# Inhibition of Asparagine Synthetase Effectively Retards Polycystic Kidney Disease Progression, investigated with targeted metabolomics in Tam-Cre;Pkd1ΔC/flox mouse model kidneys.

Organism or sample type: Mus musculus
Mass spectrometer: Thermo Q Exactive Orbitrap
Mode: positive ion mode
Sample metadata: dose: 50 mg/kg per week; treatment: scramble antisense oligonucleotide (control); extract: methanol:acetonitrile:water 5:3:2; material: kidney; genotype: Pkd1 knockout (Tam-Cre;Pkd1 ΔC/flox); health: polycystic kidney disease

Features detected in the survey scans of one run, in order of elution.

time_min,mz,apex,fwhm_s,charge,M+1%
2.26,154.990,8.4e5,24,-,-
2.26,274.184,4.9e5,2,-,-
2.26,776.559,2.3e5,15,-,-
2.26,410.732,2.3e5,12,2,72
2.26,408.293,1.8e5,2,1,35
2.26,539.857,1.4e5,2,-,-
2.26,466.329,1.4e5,6,-,-
2.26,675.419,1.3e5,1,2,67
2.26,322.184,1.3e5,2,-,-
2.26,163.991,9.4e4,7,-,-
2.26,409.724,8.6e4,6,-,-
2.26,330.316,8.2e4,2,-,-
2.26,738.507,7.3e4,2,-,-
2.26,742.480,7.2e4,2,-,-
2.26,433.265,7.0e4,2,-,-
2.26,77.999,6.9e4,4,-,-
2.27,167.070,1.0e6,2,1,9
2.27,182.009,8.2e5,1,-,-
2.27,115.050,3.9e5,4,-,-
2.27,129.066,2.2e5,4,-,-
2.27,140.118,1.2e5,4,-,-
2.27,209.154,1.2e5,3,-,-
2.27,178.109,8.0e4,6,-,-
2.27,150.103,8.0e4,7,-,-
2.27,170.092,6.7e4,4,-,-
2.27,244.227,1.6e6,1,1,15
2.27,537.379,2.1e5,2,-,-
2.27,653.406,1.8e5,1,2,88
2.27,633.870,1.2e5,1,2,108
2.27,727.804,1.1e5,2,-,-
2.27,199.169,1.0e5,2,-,-
2.27,755.503,9.1e4,2,-,-
2.27,725.818,9.1e4,2,-,-
2.27,656.386,8.3e4,1,-,-
2.28,87.092,1.2e6,1,-,-
2.28,128.118,9.5e5,2,-,-
2.28,126.103,8.7e5,4,-,-
2.28,111.092,8.3e5,1,-,-
2.28,112.087,5.6e5,1,-,-
2.28,515.366,3.8e5,2,2,54
